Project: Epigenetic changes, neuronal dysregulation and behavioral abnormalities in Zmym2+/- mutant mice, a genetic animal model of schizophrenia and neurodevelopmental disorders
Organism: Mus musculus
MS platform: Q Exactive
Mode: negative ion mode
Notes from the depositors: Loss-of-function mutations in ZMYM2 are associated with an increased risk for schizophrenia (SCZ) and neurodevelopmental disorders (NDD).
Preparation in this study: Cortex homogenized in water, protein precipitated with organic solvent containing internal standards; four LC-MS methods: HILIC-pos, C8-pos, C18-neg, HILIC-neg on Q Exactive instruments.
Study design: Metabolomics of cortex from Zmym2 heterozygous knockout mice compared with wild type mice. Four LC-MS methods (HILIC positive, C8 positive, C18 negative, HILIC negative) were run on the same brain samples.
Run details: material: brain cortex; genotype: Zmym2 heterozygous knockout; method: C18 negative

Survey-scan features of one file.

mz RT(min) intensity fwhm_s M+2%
112.985 11.47 9.1e5 3 -
89.024 11.48 7.2e5 2 -
134.894 11.49 3.0e5 6 -
118.927 11.50 7.9e5 5 -
552.202 11.51 1.4e6 3 -
140.986 11.51 3.4e5 12 -
520.264 11.52 1.3e6 3 4
537.255 11.52 5.0e5 3 -
550.244 11.52 4.4e5 3 -
299.222 11.52 4.7e5 3 -
122.976 11.54 9.7e5 9 -
118.927 11.54 7.4e5 5 -
121.999 11.56 6.7e5 15 -
386.112 11.56 3.0e5 3 -
255.232 11.56 3.0e5 7 -
680.247 11.56 5.3e5 4 23
502.292 11.57 7.1e5 3 -
112.986 11.57 5.8e5 1 -
586.335 11.57 4.3e5 4 -
584.355 11.57 3.0e5 4 -
660.280 11.57 2.9e5 5 -
584.319 11.57 1.1e6 4 -
592.291 11.58 2.8e6 4 5
676.305 11.58 6.2e5 5 -
622.332 11.58 5.9e5 4 -
239.067 11.58 1.8e6 4 -
625.307 11.58 7.5e5 5 -
112.985 11.58 6.3e5 1 -
598.288 11.58 3.6e5 5 -
89.024 11.59 7.8e5 9 -
122.976 11.59 9.9e5 3 -
269.212 11.60 7.5e5 3 -
112.985 11.61 7.4e5 2 -
122.976 11.62 8.8e5 3 -
118.918 11.62 1.5e6 2 -
590.345 11.62 7.1e5 3 8
578.326 11.63 3.3e5 3 -
243.899 11.64 4.5e5 18 -
271.227 11.64 3.4e5 4 -
118.927 11.65 7.7e5 3 -
118.918 11.66 1.8e6 3 -
112.986 11.66 9.1e5 4 -
140.986 11.66 3.0e5 5 -
89.024 11.69 7.6e5 6 -
129.976 11.69 4.7e5 74 -
112.985 11.70 8.3e5 3 -
122.976 11.71 8.3e5 4 -
295.227 11.71 6.0e5 3 -
583.335 11.72 8.3e5 3 7
638.275 11.72 5.8e5 3 12
634.332 11.72 4.5e5 3 -
580.361 11.73 3.4e5 3 -
556.316 11.73 3.3e5 3 -
506.324 11.73 3.2e5 3 -
112.985 11.74 9.2e5 1 -
118.927 11.74 7.7e5 7 -
271.227 11.74 3.8e5 3 -
526.293 11.75 1.3e6 2 5
221.154 11.75 6.2e5 3 -
118.918 11.77 1.9e6 8 -
112.985 11.77 9.7e5 2 -
89.024 11.77 7.2e5 4 -
201.906 11.77 3.7e5 21 -
140.986 11.77 3.0e5 5 -
343.227 11.78 4.0e5 2 -
106.041 11.79 4.4e5 1 -
269.212 11.80 8.6e5 9 -
112.985 11.81 9.6e5 2 -
118.927 11.81 8.4e5 2 -
447.135 11.81 3.2e5 7 -
116.924 11.81 2.9e5 5 -
112.985 11.83 9.5e5 2 -
118.927 11.84 7.4e5 4 -
241.181 11.85 4.1e5 3 -
112.985 11.85 8.8e5 6 -
233.154 11.86 2.6e6 3 1
243.196 11.86 6.2e5 3 -
106.041 11.87 3.4e5 1 -
89.024 11.88 7.3e5 7 -
438.298 11.88 5.5e5 2 -
271.227 11.89 4.9e5 3 -
319.227 11.90 1.6e6 3 3
118.918 11.90 1.5e6 1 -
528.308 11.91 1.5e6 3 6
546.280 11.91 9.0e5 3 5
563.270 11.91 3.4e5 3 -
122.976 11.91 9.3e5 3 -
578.218 11.91 8.9e5 3 13
118.918 11.92 1.5e6 1 -
536.207 11.93 6.9e5 3 8
504.270 11.93 5.9e5 3 -
140.986 11.94 3.6e5 8 -
291.160 11.94 3.1e5 4 -
112.985 11.94 8.1e5 3 -
106.041 11.94 7.9e5 2 -
122.976 11.96 9.6e5 1 -
618.306 11.96 8.7e5 3 -
638.275 11.97 2.1e6 3 10
634.332 11.97 1.4e6 4 8
580.360 11.97 1.4e6 3 7
506.323 11.97 1.1e6 3 5
556.316 11.97 1.1e6 3 29
89.024 11.97 7.2e5 5 -
610.334 11.97 3.1e5 3 -
651.322 11.97 3.3e5 3 -
118.927 11.99 7.2e5 6 -
106.041 11.99 4.7e5 2 -
319.227 12.04 1.6e6 3 3
89.024 12.04 6.6e5 2 -
112.985 12.04 8.3e5 5 -
269.212 12.04 6.0e5 3 -
122.976 12.05 8.6e5 4 -
112.985 12.08 8.7e5 2 -
297.243 12.08 3.5e5 8 -
271.227 12.09 4.5e5 3 -
291.160 12.10 3.2e5 4 -
112.985 12.10 8.4e5 2 -
89.024 12.10 7.1e5 3 -
596.295 12.10 3.3e5 3 -
118.918 12.13 1.7e6 16 -
112.986 12.13 1.0e6 3 -
106.041 12.14 3.0e5 1 -
616.360 12.15 5.7e5 3 8
122.976 12.16 9.5e5 10 -
112.985 12.16 8.7e5 2 -
89.024 12.16 7.0e5 5 -
106.005 12.16 4.3e5 117 -
269.212 12.17 6.9e5 3 -
319.227 12.18 1.3e6 3 3
112.985 12.20 8.3e5 3 -
89.024 12.21 6.4e5 1 -
466.293 12.22 5.1e5 3 -
118.927 12.23 8.1e5 10 -
118.918 12.23 1.6e6 2 -
122.976 12.24 8.9e5 1 -
89.024 12.25 7.0e5 8 -
106.041 12.28 6.6e5 1 -
277.144 12.28 7.1e5 3 -
554.345 12.28 7.1e5 3 7
106.041 12.32 5.7e5 2 -
122.976 12.32 9.0e5 6 -
118.927 12.32 7.1e5 2 -
106.005 12.32 4.8e5 7 -
118.918 12.33 1.5e6 4 -
112.985 12.33 9.1e5 4 -
269.212 12.33 7.5e5 3 -
592.360 12.33 4.7e5 3 7
319.227 12.35 5.8e5 3 -
271.227 12.35 4.6e5 3 -
106.041 12.37 5.1e5 1 -
447.133 12.37 3.2e5 12 -
122.976 12.39 9.0e5 5 -
89.024 12.39 6.8e5 4 -
106.005 12.40 4.8e5 3 -
118.927 12.40 7.9e5 5 -
118.918 12.41 1.7e6 6 -
826.559 12.41 9.8e5 126 21
297.243 12.41 4.0e5 6 -
779.562 12.41 3.4e5 127 -
112.985 12.43 9.5e5 7 -
89.024 12.45 7.0e5 3 -
118.927 12.45 7.3e5 3 -
106.041 12.45 5.3e5 1 -
106.041 12.47 4.8e5 1 -
122.976 12.48 8.8e5 5 -
106.041 12.50 1.5e6 1 -
83.025 12.50 3.0e5 1 -
118.918 12.50 1.4e6 2 -
112.985 12.50 9.1e5 2 -
112.985 12.54 9.4e5 7 -
118.918 12.55 1.4e6 3 -
118.927 12.56 7.1e5 3 -
89.024 12.56 6.4e5 3 -
106.005 12.56 4.6e5 8 -
199.170 12.56 9.4e5 3 -
122.976 12.56 8.5e5 2 -
269.212 12.57 6.8e5 4 -
106.041 12.58 5.4e5 1 -
122.976 12.59 8.6e5 2 -
106.041 12.61 4.2e5 1 -
122.976 12.63 8.9e5 4 -
118.927 12.63 7.1e5 5 -
89.024 12.63 7.0e5 5 -
106.005 12.63 5.2e5 3 -
205.159 12.64 4.3e5 3 -
118.918 12.65 1.3e6 8 -
89.024 12.65 6.5e5 4 -
548.295 12.65 4.0e5 3 5
580.233 12.65 3.9e5 3 10
106.041 12.66 9.0e5 1 -
112.985 12.66 8.9e5 3 -
165.040 12.67 6.1e5 3 7
149.009 12.67 3.2e5 3 -
112.985 12.67 8.1e5 1 -
106.004 12.67 4.8e5 2 -
106.041 12.69 6.6e5 1 -
122.976 12.71 8.7e5 4 -
585.351 12.71 5.2e5 3 -
640.291 12.71 3.7e5 3 12
118.927 12.74 7.0e5 2 -
122.976 12.76 9.1e5 2 -
112.985 12.79 9.1e5 7 -
122.976 12.79 8.8e5 3 -
118.927 12.79 7.3e5 5 -
106.041 12.80 6.4e5 1 -
89.024 12.81 6.4e5 3 -
106.005 12.82 5.2e5 5 -
151.014 12.82 1.1e6 132 -
112.985 12.82 9.2e5 2 -
89.024 12.83 6.5e5 2 -
112.986 12.84 9.1e5 3 -
89.024 12.85 6.2e5 2 -
299.259 12.85 2.4e6 3 2
118.927 12.85 7.3e5 2 -
106.041 12.87 6.7e5 1 -
118.918 12.89 1.0e6 3 -
112.985 12.89 8.9e5 3 -
269.212 12.90 7.4e5 3 -
118.927 12.90 6.8e5 8 -
106.041 12.90 3.9e5 1 -
122.976 12.92 9.4e5 7 -
118.918 12.92 9.2e5 2 -
89.024 12.93 7.4e5 8 -
565.286 12.93 6.5e5 3 -
581.236 12.93 6.1e5 3 -
578.275 12.93 3.4e5 3 -
548.295 12.93 1.6e6 3 7
580.233 12.94 1.7e6 3 -
114.934 12.95 1.5e6 8 -
122.976 12.95 9.8e5 8 -
121.999 12.95 9.7e5 76 -
118.918 12.95 9.3e5 3 -
106.041 12.97 3.3e5 2 -
585.350 12.98 3.0e6 3 6
508.339 12.98 1.0e6 3 5
582.376 12.98 1.8e6 3 6
640.290 12.98 1.7e6 4 14
636.348 12.98 1.2e6 4 7
558.332 12.98 9.6e5 4 33
620.322 12.98 6.3e5 4 7
106.004 12.99 6.2e5 11 -
121.999 13.01 9.7e5 3 -
112.985 13.01 8.0e5 3 -
297.243 13.01 3.2e5 3 -
118.918 13.03 8.6e5 1 -
249.185 13.03 5.0e5 3 -
118.918 13.04 9.1e5 2 -
118.918 13.06 8.6e5 4 -
118.927 13.07 7.2e5 6 -
106.041 13.09 1.4e6 2 -
106.004 13.09 5.6e5 4 -
299.201 13.13 8.0e5 3 -
118.927 13.14 7.6e5 7 -
89.024 13.15 7.0e5 10 -
106.004 13.15 6.2e5 5 -
112.985 13.15 1.0e6 2 -
151.014 13.16 1.1e6 12 -
249.149 13.17 5.4e5 3 -
118.918 13.17 7.7e5 2 -
112.985 13.18 9.6e5 2 -
106.041 13.19 2.1e6 2 -
297.243 13.19 6.2e5 7 -
112.985 13.20 1.0e6 5 -
118.918 13.20 7.6e5 3 -
83.025 13.20 3.4e5 4 -
506.324 13.21 3.7e5 3 -
106.005 13.21 6.1e5 3 -
118.927 13.23 7.1e5 1 -
118.927 13.24 6.7e5 3 -
594.376 13.26 5.0e5 4 8
89.024 13.26 6.7e5 2 -
106.004 13.26 6.2e5 1 -
118.926 13.27 6.4e5 1 -
122.976 13.28 1.0e6 15 -
112.985 13.28 1.0e6 1 -
118.927 13.28 7.5e5 4 -
118.918 13.28 7.4e5 3 -
89.024 13.29 6.8e5 2 -
121.999 13.30 1.0e6 16 -
122.976 13.30 9.1e5 2 -
106.005 13.30 6.7e5 3 -
145.050 13.30 4.1e5 3 -
112.985 13.30 1.1e6 5 -
469.210 13.30 4.7e5 9 -
106.041 13.32 2.1e6 1 -
121.999 13.32 1.1e6 5 -
269.212 13.32 7.7e5 3 -
106.005 13.32 6.7e5 2 -
83.025 13.34 5.4e5 1 -
532.301 13.34 3.2e5 3 -
118.927 13.36 7.0e5 3 -
122.976 13.37 1.1e6 3 -
106.004 13.37 7.0e5 2 -
89.024 13.40 7.1e5 4 -
271.227 13.41 7.5e5 3 -
151.014 13.41 1.2e6 15 -
106.005 13.41 6.8e5 2 -
106.041 13.42 1.9e6 1 -
112.985 13.42 1.1e6 4 -
121.999 13.43 1.1e6 4 -
297.243 13.44 4.1e5 3 -
106.041 13.45 2.4e6 1 -
83.025 13.45 3.9e5 2 -
118.918 13.45 5.8e5 3 -
121.999 13.45 1.1e6 2 -
89.024 13.45 7.2e5 1 -
106.005 13.45 6.4e5 2 -
122.976 13.47 8.8e5 2 -
112.985 13.47 1.1e6 7 -
89.024 13.47 7.0e5 2 -
121.999 13.48 1.2e6 3 -
118.927 13.48 7.0e5 5 -
106.005 13.48 6.5e5 2 -
83.025 13.52 3.4e5 1 -
106.041 13.52 2.6e6 2 -
106.004 13.54 6.9e5 2 -
118.918 13.54 5.4e5 5 -
89.024 13.54 7.9e5 5 -
118.927 13.54 7.3e5 5 -
319.227 13.55 3.3e5 3 -
118.918 13.55 4.7e5 1 -
112.985 13.56 1.1e6 1 -
778.559 13.57 7.6e5 123 -
377.272 13.57 3.1e5 82 -
109.041 13.57 3.0e5 2 -
776.544 13.58 7.5e5 131 -
790.536 13.58 6.1e5 42 14
766.538 13.58 5.7e5 94 13
832.606 13.58 3.6e5 103 13
818.590 13.58 3.1e5 9 -
830.591 13.58 3.0e5 105 -
746.512 13.58 8.7e5 76 -
118.918 13.58 4.9e5 4 -
764.521 13.58 3.0e5 97 -
118.927 13.59 6.7e5 2 -
106.041 13.61 2.7e6 1 -
121.999 13.62 1.3e6 8 -
112.985 13.62 1.2e6 4 -
106.004 13.62 7.3e5 2 -
112.985 13.63 1.1e6 2 -
118.918 13.63 4.3e5 1 -
89.024 13.64 6.9e5 2 -
89.024 13.66 7.0e5 1 -
107.036 13.66 3.1e5 1 -
118.918 13.68 4.5e5 10 -
127.002 13.68 3.5e5 1 -
112.985 13.69 1.1e6 4 -
529.279 13.70 2.4e6 3 6
121.999 13.70 1.4e6 2 -
129.976 13.70 4.4e5 77 -
106.041 13.71 2.9e6 1 -
112.985 13.71 1.2e6 10 -
114.934 13.72 1.6e6 42 -
89.024 13.72 7.5e5 3 -
83.025 13.73 5.6e5 2 -
121.999 13.75 1.4e6 2 -
118.927 13.75 7.2e5 8 -
325.217 13.75 6.5e5 3 -
107.036 13.75 4.2e5 2 -
121.999 13.77 1.3e6 1 -
121.999 13.79 1.5e6 2 -
106.004 13.80 8.7e5 8 -
89.024 13.80 7.9e5 5 -
114.934 13.80 1.5e6 9 -
118.918 13.84 3.4e5 32 -
369.158 13.84 6.3e5 9 -
112.985 13.86 1.1e6 1 -
89.024 13.86 7.6e5 5 -
112.985 13.88 1.1e6 2 -
89.024 13.89 7.0e5 2 -
455.249 13.90 1.7e6 9 6
112.985 13.90 1.2e6 3 -
472.239 13.90 4.4e5 9 -
83.025 13.90 5.7e5 3 -
277.217 13.92 6.6e5 3 -
107.036 13.92 4.1e5 4 -
112.986 13.93 1.0e6 1 -
121.999 13.93 1.6e6 9 -
83.025 13.94 1.4e6 1 -
409.244 13.94 6.4e5 9 -
109.040 13.94 5.9e5 1 -
145.051 13.94 5.4e5 1 -
130.041 13.94 4.7e5 1 -
132.056 13.94 3.6e5 1 -
133.052 13.94 3.6e5 1 -
131.036 13.94 3.5e5 1 -
92.025 13.94 3.4e5 1 -
120.056 13.94 3.3e5 2 -
121.052 13.94 3.0e5 1 -
157.052 13.94 3.0e5 1 -
114.934 13.96 1.5e6 7 -
107.036 13.96 6.0e5 2 -
145.052 13.96 3.6e5 3 -
118.927 13.97 7.7e5 8 -
187.097 13.97 4.9e5 3 -
171.102 13.97 3.1e5 3 -
121.999 13.97 1.7e6 2 -
146.011 13.97 3.6e5 46 -
134.895 13.99 4.8e5 2 -
121.999 13.99 1.7e6 2 -
